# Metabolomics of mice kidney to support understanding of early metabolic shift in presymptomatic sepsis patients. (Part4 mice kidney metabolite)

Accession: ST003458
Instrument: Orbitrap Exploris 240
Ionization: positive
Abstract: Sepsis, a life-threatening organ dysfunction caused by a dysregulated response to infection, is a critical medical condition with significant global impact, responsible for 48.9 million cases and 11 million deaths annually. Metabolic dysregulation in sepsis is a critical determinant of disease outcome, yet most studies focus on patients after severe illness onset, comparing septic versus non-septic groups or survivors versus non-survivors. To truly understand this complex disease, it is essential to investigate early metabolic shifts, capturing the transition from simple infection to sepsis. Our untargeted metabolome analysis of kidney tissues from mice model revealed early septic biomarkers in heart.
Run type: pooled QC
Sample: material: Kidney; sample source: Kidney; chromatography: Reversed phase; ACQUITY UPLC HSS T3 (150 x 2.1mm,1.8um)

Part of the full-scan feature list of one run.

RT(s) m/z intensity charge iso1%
420 826.769 1.9e6 3 79
420 826.852 1.8e6 - -
420 763.249 1.7e6 - -
420 763.401 1.6e6 - -
420 763.172 1.6e6 1 16
420 763.480 1.4e6 - -
420 763.556 1.3e6 - -
420 213.160 1.2e6 - -
420 901.837 1.1e6 - -
420 320.207 1.1e6 - -
420 902.111 1.1e6 - -
420 827.185 1.0e6 - -
420 708.947 1.0e6 - -
420 826.688 9.9e5 3 217
420 901.928 9.0e5 - -
420 902.020 8.5e5 - -
420 174.112 8.1e5 - -
420 76.039 7.9e5 - -
420 902.201 7.2e5 - -
420 708.803 7.0e5 - -
420 763.633 7.0e5 - -
420 901.748 6.7e5 - -
420 196.094 6.5e5 - -
420 708.874 6.4e5 - -
420 826.603 5.6e5 - -
420 827.268 5.3e5 - -
420 141.091 4.4e5 - -
420 901.658 3.9e5 - -
420 113.096 3.9e5 - -
420 828.516 2.8e5 - -
421 352.166 9.3e5 - -
421 113.060 7.9e5 - -
421 423.275 7.4e5 - -
421 299.110 6.4e5 - -
421 324.190 5.2e5 - -
421 557.283 4.2e5 - -
421 302.208 4.2e5 - -
421 736.397 4.1e5 3 101
421 589.325 3.6e5 - -
421 522.625 2.7e5 3 132
421 627.150 2.1e6 - -
421 627.350 1.9e6 - -
421 783.435 1.7e6 2 149
421 626.949 1.3e6 1 24
421 413.183 1.2e6 - -
421 627.551 1.2e6 - -
421 391.201 1.2e6 - -
421 390.740 1.1e6 - -
421 772.383 9.8e5 2 84
421 627.751 7.9e5 - -
421 585.373 7.7e5 - -
421 227.212 7.2e5 - -
421 609.313 5.8e5 - -
421 340.163 4.6e5 - -
421 727.752 4.4e5 3 119
421 317.125 3.7e5 - -
421 417.271 3.2e5 - -
421 659.752 2.6e5 - -
422 823.937 1.8e6 2 56
422 736.865 1.4e6 2 74
422 364.223 1.2e6 - -
422 823.686 8.6e5 2 148
422 659.351 7.2e5 - -
422 563.810 7.0e5 - -
422 762.415 5.0e5 - -
422 230.139 4.5e5 - -
422 522.792 4.3e5 3 71
422 386.205 4.2e5 - -
422 747.219 3.8e5 - -
422 801.077 3.5e5 3 108
422 659.151 3.3e5 - -
422 816.136 3.0e5 - -
422 785.757 3.0e5 - -
422 913.825 2.5e5 - -
423 629.953 2.1e6 - -
423 630.153 1.9e6 - -
423 299.140 1.3e6 - -
423 786.939 1.3e6 1 68
423 629.752 1.2e6 1 21
423 630.354 1.0e6 - -
423 445.287 7.4e5 2 48
423 662.823 6.9e5 2 68
423 525.129 6.5e5 - -
423 111.117 6.3e5 - -
423 630.555 6.1e5 - -
423 69.070 4.4e5 - -
423 524.962 4.2e5 3 118
423 829.434 4.0e5 - -
423 441.308 3.7e5 - -
423 398.208 3.0e5 - -
423 635.842 2.8e5 - -
423 549.793 2.5e5 - -
423 203.121 1.5e6 - -
423 967.267 1.2e6 2 90
423 774.416 1.0e6 - -
423 774.216 1.0e6 - -
423 774.015 8.4e5 - -
423 967.017 7.1e5 2 184
423 800.398 5.4e5 1 70
423 773.817 5.1e5 - -
423 512.345 2.8e5 - -
423 213.110 2.8e5 - -
423 84.960 2.4e5 - -
424 467.302 8.4e5 2 40
424 683.048 7.0e5 3 93
424 676.630 4.9e5 2 97
424 697.415 3.9e5 - -
424 378.239 3.6e5 - -
424 953.013 2.9e5 2 98
424 953.262 2.9e5 - -
425 721.233 2.1e6 - -
425 721.066 1.9e6 3 110
425 865.480 1.5e6 - -
425 865.278 1.4e6 - -
425 588.322 1.2e6 3 106
425 721.568 1.1e6 - -
425 376.225 1.0e6 - -
425 819.456 8.9e5 - -
425 819.656 8.7e5 - -
425 865.678 8.5e5 - -
425 683.215 8.2e5 - -
425 903.431 7.8e5 2 118
425 819.857 7.3e5 - -
425 602.623 6.9e5 3 124
425 676.880 6.7e5 2 64
425 720.898 5.7e5 - -
425 325.222 4.2e5 - -
425 856.451 4.1e5 - -
425 819.251 3.1e5 - -
425 762.610 2.8e5 - -
425 845.967 2.0e6 - -
425 769.243 1.9e6 - -
425 769.335 1.4e6 1 48
425 443.323 1.4e6 - -
425 769.426 1.3e6 - -
425 845.867 1.3e6 2 69
425 865.077 1.2e6 1 16
425 939.851 9.5e5 - -
425 506.830 8.8e5 - -
425 705.057 8.7e5 - -
425 756.422 8.4e5 - -
425 705.223 8.0e5 - -
425 489.315 8.0e5 - -
425 769.517 7.9e5 - -
425 705.307 6.6e5 1 50
425 940.183 5.9e5 - -
425 865.881 5.9e5 - -
425 723.402 5.3e5 - -
425 845.667 4.9e5 - -
425 705.390 4.7e5 - -
425 769.610 4.6e5 - -
425 846.565 3.8e5 - -
425 694.640 3.1e5 - -
425 782.108 2.9e5 3 176
426 825.213 2.1e6 - -
426 769.152 2.0e6 - -
426 846.067 1.9e6 - -
426 449.276 1.8e6 1 22
426 86.096 1.7e6 - -
426 812.941 1.5e6 2 78
426 846.168 1.5e6 - -
426 771.447 1.5e6 2 113
426 845.766 1.4e6 2 100
426 768.971 1.3e6 - -
426 838.428 1.3e6 2 84
426 551.959 1.2e6 3 75
426 769.061 1.1e6 - -
426 616.389 9.8e5 3 69
426 939.961 8.2e5 - -
426 471.258 8.1e5 - -
426 846.465 7.4e5 1 69
426 770.518 6.5e5 - -
426 770.609 5.6e5 - -
426 847.367 4.6e5 - -
426 664.331 4.1e5 2 76
426 667.365 3.6e5 - -
426 848.263 3.1e5 - -
427 824.962 1.7e6 2 67
427 656.173 1.1e6 - -
427 819.964 1.1e6 2 70
427 837.722 9.7e5 - -
427 824.712 9.4e5 1 68
427 670.380 8.6e5 - -
427 656.373 8.6e5 - -
427 752.677 7.8e5 - -
427 670.781 7.6e5 - -
427 511.328 7.5e5 - -
427 837.975 7.4e5 - -
427 656.574 7.1e5 - -
427 670.581 6.8e5 - -
427 785.188 6.7e5 - -
427 88.021 6.6e5 - -
427 784.939 6.4e5 2 78
427 939.739 5.8e5 3 132
427 748.050 5.3e5 - -
427 777.018 2.0e6 - -
427 970.771 1.8e6 2 70
427 776.818 1.8e6 - -
427 971.022 1.7e6 - -
427 777.219 1.5e6 - -
427 770.428 1.4e6 - -
427 777.419 1.0e6 - -
427 698.907 1.0e6 2 90
427 971.523 9.4e5 - -
427 970.520 8.6e5 - -
427 776.619 7.3e5 - -
427 539.379 7.1e5 - -
427 647.683 6.9e5 - -
427 752.928 6.9e5 - -
427 620.343 6.3e5 - -
427 544.317 6.0e5 - -
427 647.516 5.8e5 - -
427 629.083 5.0e5 - -
427 796.110 4.1e5 3 129
427 724.101 3.8e5 - -
427 227.175 3.6e5 - -
427 228.232 3.0e5 - -
428 894.692 2.0e6 - -
428 146.118 2.0e6 - -
428 845.917 2.0e6 2 92
428 821.458 2.0e6 2 75
428 507.318 2.0e6 - -
428 894.892 1.9e6 - -
428 894.492 1.8e6 - -
428 529.300 1.4e6 1 29
428 821.208 1.4e6 2 153
428 745.410 1.3e6 1 63
428 564.281 1.2e6 3 118
428 852.695 1.1e6 2 58
428 895.093 1.1e6 - -
428 852.442 8.7e5 2 164
428 895.293 8.1e5 - -
428 533.341 7.3e5 - -
428 297.158 7.3e5 - -
428 770.763 7.0e5 - -
428 628.023 6.8e5 - -
428 682.557 5.6e5 - -
428 682.355 3.6e5 - -
428 628.357 3.6e5 - -
428 199.180 3.5e5 - -
428 429.307 3.1e5 - -
429 807.204 1.5e6 2 57
429 807.454 1.4e6 - -
429 638.691 9.3e5 3 99
429 806.951 8.7e5 1 48
429 548.356 5.0e5 - -
429 335.134 4.4e5 - -
429 956.766 4.3e5 - -
429 229.143 4.3e5 - -
429 301.162 3.7e5 - -
429 701.386 3.1e5 - -
429 697.899 1.7e6 - -
429 764.856 1.4e6 - -
429 750.407 1.3e6 - -
429 698.149 1.2e6 - -
429 675.467 1.2e6 - -
429 688.471 1.1e6 - -
429 764.633 1.1e6 3 92
429 750.295 1.0e6 3 114
429 229.227 8.9e5 - -
429 765.079 7.7e5 3 72
429 697.648 7.5e5 1 59
429 819.066 6.6e5 - -
429 698.400 6.3e5 - -
429 750.183 6.3e5 3 211
429 455.739 5.2e5 - -
429 756.879 5.1e5 - -
429 727.745 4.1e5 - -
429 710.790 3.7e5 - -
429 839.869 3.7e5 - -
429 767.076 3.3e5 3 120
429 859.962 3.2e5 2 118
429 780.438 2.6e5 - -
430 764.744 1.3e6 - -
430 688.371 1.2e6 - -
430 675.567 1.0e6 - -
430 823.257 9.9e5 - -
430 865.473 9.1e5 3 112
430 823.090 8.5e5 - -
430 675.667 8.3e5 - -
430 750.741 8.1e5 - -
430 688.170 8.1e5 2 83
430 688.571 7.7e5 - -
430 705.648 7.7e5 - -
430 844.207 7.4e5 - -
430 819.265 7.4e5 - -
430 536.342 7.2e5 - -
430 688.271 7.2e5 - -
430 675.368 6.5e5 - -
430 374.229 6.4e5 - -
430 823.423 6.2e5 - -
430 358.270 5.9e5 - -
430 354.179 5.8e5 - -
430 860.336 5.8e5 - -
430 764.521 5.6e5 - -
430 705.793 5.6e5 - -
430 843.959 5.5e5 2 112
430 107.085 4.9e5 - -
430 844.080 4.2e5 - -
430 860.210 4.2e5 - -
430 830.254 4.2e5 - -
430 843.831 4.0e5 2 136
430 863.978 3.3e5 - -
430 169.122 3.3e5 - -
430 173.117 3.0e5 - -
431 378.239 1.4e6 - -
431 834.441 1.0e6 2 95
431 647.849 8.5e5 - -
431 699.781 8.3e5 - -
431 705.505 7.7e5 - -
431 777.310 7.6e5 - -
431 705.935 6.7e5 - -
431 811.247 6.5e5 - -
431 866.478 5.4e5 - -
431 777.644 5.1e5 - -
431 699.880 5.0e5 - -
431 695.501 4.9e5 - -
431 699.579 4.6e5 - -
431 223.130 3.7e5 - -
431 824.436 3.1e5 - -
431 845.433 3.1e5 - -
431 884.488 2.9e5 - -
431 766.408 2.5e5 - -
431 784.429 2.4e5 - -
431 109.101 8.5e5 - -
431 155.107 8.3e5 - -
431 366.237 8.3e5 - -
431 701.653 8.2e5 - -
431 711.089 6.6e5 - -
431 195.099 5.6e5 - -
431 710.988 5.4e5 - -
431 811.081 5.2e5 3 110
431 695.644 4.8e5 - -
431 560.320 4.3e5 2 99
431 680.385 3.9e5 - -
431 794.653 3.7e5 - -
431 736.894 2.9e5 - -
431 137.096 2.6e5 - -
432 839.977 1.8e6 2 165
432 672.785 1.7e6 - -
432 672.183 1.7e6 1 34
432 677.366 1.3e6 1 47
432 701.403 1.2e6 2 44
432 672.985 1.2e6 - -
432 726.516 1.0e6 - -
432 726.945 9.2e5 - -
432 843.222 8.7e5 - -
432 560.487 8.5e5 - -
432 560.654 7.6e5 - -
432 842.971 7.4e5 2 79
432 711.190 7.3e5 - -
432 789.987 6.9e5 - -
432 727.090 6.9e5 - -
432 415.292 6.5e5 - -
432 789.763 6.4e5 3 139
432 699.347 6.0e5 3 117
432 621.394 5.5e5 - -
432 789.874 5.5e5 3 79
432 845.724 4.9e5 - -
432 636.077 4.6e5 - -
432 790.319 4.6e5 - -
432 711.288 4.5e5 - -
432 710.888 3.5e5 - -
433 726.801 1.6e6 - -
433 857.987 1.3e6 2 66
433 847.601 1.3e6 3 78
433 858.236 1.3e6 - -
433 686.591 1.3e6 - -
433 726.658 1.3e6 - -
433 686.791 1.2e6 - -
433 757.031 1.1e6 - -
433 630.693 1.0e6 - -
433 847.433 9.6e5 3 127
433 686.992 8.2e5 - -
433 857.735 7.6e5 1 78
433 588.831 7.2e5 2 76
433 619.343 7.1e5 2 61
433 686.391 6.6e5 - -
433 726.371 5.7e5 - -
433 687.194 5.0e5 - -
433 761.028 4.2e5 - -
433 273.167 4.0e5 - -
433 687.366 3.7e5 - -
433 117.091 3.6e5 - -
433 782.757 3.5e5 - -
433 167.107 3.5e5 - -
433 572.160 3.1e5 - -
433 439.253 3.1e5 - -
433 756.630 2.1e6 - -
433 756.429 1.9e6 1 23
433 756.830 1.8e6 - -
433 598.998 1.7e6 3 83
433 547.312 1.5e6 2 58
433 813.445 1.3e6 3 100
433 756.228 1.1e6 - -
433 630.525 1.0e6 3 69
433 945.284 8.4e5 - -
433 562.571 8.0e5 - -
433 562.321 7.9e5 2 68
433 759.953 6.7e5 - -
